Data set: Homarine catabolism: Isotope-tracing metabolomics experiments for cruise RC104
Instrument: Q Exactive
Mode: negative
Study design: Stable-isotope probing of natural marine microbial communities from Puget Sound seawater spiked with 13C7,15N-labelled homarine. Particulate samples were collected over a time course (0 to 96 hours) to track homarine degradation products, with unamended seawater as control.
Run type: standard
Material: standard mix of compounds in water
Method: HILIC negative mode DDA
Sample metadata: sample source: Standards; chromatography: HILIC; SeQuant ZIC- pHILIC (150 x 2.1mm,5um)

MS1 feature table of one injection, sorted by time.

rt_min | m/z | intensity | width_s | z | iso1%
1.58 | 61.036 | 3.7e4 | 14 | - | -
1.58 | 211.279 | 3.6e4 | 7 | - | -
1.58 | 221.082 | 1.0e4 | 10 | - | -
1.60 | 162.959 | 5.7e4 | 24 | - | -
1.60 | 61.014 | 1.8e4 | 30 | - | -
1.60 | 170.996 | 1.1e4 | 16 | - | -
1.60 | 135.035 | 9.8e3 | 33 | - | -
1.63 | 132.867 | 1.8e4 | 71 | - | -
1.63 | 246.930 | 1.3e4 | 28 | - | -
1.63 | 260.129 | 1.3e4 | 18 | - | -
1.66 | 94.037 | 1.0e4 | 26 | - | -
1.68 | 165.040 | 6.3e4 | 21 | - | -
1.68 | 253.144 | 1.3e4 | 32 | - | -
1.70 | 108.019 | 1.4e4 | 10 | - | -
1.70 | 95.984 | 1.3e4 | 41 | - | -
1.72 | 127.896 | 1.0e4 | 9 | - | -
1.74 | 115.039 | 1.8e4 | 12 | - | -
1.74 | 107.013 | 1.2e4 | 19 | - | -
1.74 | 177.091 | 9.9e3 | 14 | - | -
1.77 | 152.034 | 1.2e4 | 51 | - | -
1.77 | 114.934 | 1.1e4 | 10 | - | -
1.79 | 171.102 | 2.6e4 | 30 | - | -
1.79 | 242.176 | 1.6e4 | 11 | - | -
1.81 | 61.002 | 2.0e4 | 23 | - | -
1.81 | 512.269 | 2.0e4 | 10 | - | -
1.81 | 517.293 | 1.9e4 | 8 | - | -
1.81 | 212.123 | 1.8e4 | 100 | - | -
1.81 | 194.905 | 1.5e4 | 49 | - | -
1.81 | 74.023 | 1.3e4 | 30 | - | -
1.83 | 61.036 | 5.7e4 | 19 | - | -
1.83 | 202.959 | 4.3e4 | 20 | - | -
1.83 | 114.935 | 2.2e4 | 8 | - | -
1.83 | 61.003 | 2.1e4 | 53 | - | -
1.83 | 124.000 | 1.8e4 | 32 | - | -
1.85 | 61.998 | 3.6e4 | 60 | - | -
1.85 | 160.014 | 1.6e4 | 12 | - | -
1.85 | 145.086 | 1.2e4 | 12 | - | -
1.87 | 82.048 | 2.9e4 | 20 | - | -
1.87 | 61.004 | 2.2e4 | 38 | - | -
1.87 | 294.179 | 1.5e4 | 48 | - | -
1.89 | 211.280 | 4.2e4 | 21 | - | -
1.91 | 125.899 | 2.8e4 | 32 | - | -
1.91 | 536.254 | 1.3e4 | 14 | - | -
1.93 | 620.248 | 1.4e4 | 19 | - | -
1.95 | 209.948 | 3.5e4 | 11 | - | -
1.95 | 236.124 | 2.0e4 | 119 | - | -
1.95 | 228.070 | 1.9e4 | 20 | - | -
1.95 | 61.027 | 1.7e4 | 31 | - | -
1.97 | 92.024 | 6.5e4 | 30 | - | -
1.97 | 76.987 | 5.0e4 | 9 | - | -
1.97 | 68.013 | 4.6e4 | 9 | - | -
1.97 | 107.043 | 4.6e4 | 10 | - | -
1.97 | 138.066 | 3.2e4 | 7 | - | -
1.97 | 122.035 | 2.9e4 | 9 | - | -
1.97 | 149.060 | 2.5e4 | 40 | - | -
1.97 | 146.071 | 1.4e4 | 13 | - | -
1.97 | 552.240 | 1.1e4 | 8 | - | -
2.00 | 212.018 | 3.2e4 | 61 | - | -
2.00 | 96.055 | 2.4e4 | 19 | - | -
2.00 | 61.008 | 1.7e4 | 17 | - | -
2.02 | 171.067 | 2.3e4 | 8 | - | -
2.02 | 107.933 | 2.1e4 | 19 | - | -
2.02 | 61.006 | 1.8e4 | 23 | - | -
2.02 | 117.018 | 1.6e4 | 9 | - | -
2.02 | 211.787 | 1.3e4 | 17 | - | -
2.02 | 133.944 | 1.2e4 | 6 | - | -
2.02 | 558.248 | 1.2e4 | 12 | - | -
2.04 | 171.011 | 3.8e4 | 10 | - | -
2.04 | 215.993 | 1.7e4 | 14 | - | -
2.04 | 159.102 | 1.1e4 | 6 | - | -
2.06 | 211.280 | 5.0e4 | 12 | - | -
2.06 | 212.874 | 4.8e4 | 26 | - | -
2.06 | 61.998 | 3.0e4 | 20 | - | -
2.06 | 213.055 | 1.4e4 | 26 | - | -
2.08 | 211.912 | 5.1e4 | 16 | - | -
2.08 | 130.930 | 1.5e4 | 19 | - | -
2.10 | 212.237 | 4.9e4 | 12 | - | -
2.12 | 152.034 | 1.3e4 | 25 | - | -
2.14 | 198.023 | 1.0e4 | 12 | - | -
2.16 | 114.935 | 1.3e4 | 5 | - | -
2.16 | 194.905 | 1.2e4 | 11 | - | -
2.16 | 114.901 | 1.1e4 | 10 | - | -
2.18 | 61.004 | 1.6e4 | 13 | - | -
2.18 | 337.331 | 1.3e4 | 21 | - | -
2.18 | 133.944 | 1.3e4 | 14 | - | -
2.18 | 222.158 | 1.2e4 | 18 | - | -
2.20 | 135.044 | 5.7e4 | 11 | - | -
2.20 | 157.086 | 1.6e4 | 63 | - | -
2.20 | 294.903 | 1.0e4 | 12 | - | -
2.25 | 61.017 | 2.8e4 | 11 | - | -
2.25 | 143.070 | 1.8e4 | 25 | - | -
2.25 | 101.980 | 1.7e4 | 22 | - | -
2.25 | 151.039 | 1.2e4 | 11 | - | -
2.27 | 61.017 | 6.3e4 | 7 | - | -
2.27 | 74.989 | 1.5e4 | 14 | - | -
2.29 | 93.000 | 1.7e4 | 22 | - | -
2.29 | 114.935 | 1.4e4 | 7 | - | -
2.29 | 92.020 | 1.4e4 | 18 | - | -
2.29 | 229.050 | 1.4e4 | 13 | - | -
2.29 | 272.019 | 1.4e4 | 27 | - | -
